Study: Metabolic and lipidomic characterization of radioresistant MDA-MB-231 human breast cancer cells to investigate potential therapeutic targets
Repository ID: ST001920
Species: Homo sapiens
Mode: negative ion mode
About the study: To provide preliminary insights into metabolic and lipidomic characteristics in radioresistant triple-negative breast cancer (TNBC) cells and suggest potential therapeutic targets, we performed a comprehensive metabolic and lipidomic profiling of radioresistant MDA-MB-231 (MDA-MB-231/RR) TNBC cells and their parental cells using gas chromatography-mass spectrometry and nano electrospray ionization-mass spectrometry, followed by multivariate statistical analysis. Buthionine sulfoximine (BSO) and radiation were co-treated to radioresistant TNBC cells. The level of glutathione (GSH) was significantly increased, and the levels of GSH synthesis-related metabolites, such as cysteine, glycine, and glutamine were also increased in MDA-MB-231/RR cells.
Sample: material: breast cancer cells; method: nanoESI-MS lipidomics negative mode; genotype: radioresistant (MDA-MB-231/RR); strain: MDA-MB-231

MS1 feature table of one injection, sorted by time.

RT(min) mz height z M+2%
1.40 557.4 4.3e3 - -
1.40 886.8 3.5e3 - -
1.40 593.2 3.4e3 - -
1.40 776.5 3.3e3 - -
1.40 811.1 3.0e3 - -
1.40 773.6 2.6e3 - -
1.40 587.9 5.5e3 - -
1.40 863.6 5.0e3 - -
1.40 567.4 4.0e3 - -
1.40 1040.5 3.9e3 - -
1.40 776.7 2.8e3 - -
1.40 791.4 2.8e3 - -
1.40 783.3 2.7e3 - -
1.41 568.2 5.5e3 - -
1.41 534.3 4.8e3 - -
1.41 589.6 3.0e3 - -
1.41 1042.5 2.8e3 1 -
1.41 637.2 2.7e3 - -
1.41 1037.4 2.5e3 - -
1.41 598.2 3.1e3 - -
1.41 888.4 2.8e3 - -
1.41 767.5 2.7e3 - -
1.41 508.4 2.5e3 - -
1.41 641.3 2.5e3 - -
1.41 764.4 2.5e3 - -
1.41 607.3 5.7e3 - -
1.41 718.5 5.5e3 - -
1.41 611.4 4.9e3 - -
1.41 510.3 3.2e3 - -
1.41 612.2 6.7e3 1 -
1.41 747.2 3.9e3 - -
1.41 576.9 3.3e3 - -
1.41 598.5 3.3e3 - -
1.41 1067.6 3.2e3 - -
1.41 538.8 5.1e3 - -
1.41 597.3 4.9e3 1 -
1.41 864.6 3.1e3 - -
1.41 888.6 2.9e3 - -
1.41 804.8 2.8e3 - -
1.41 666.2 2.8e3 - -
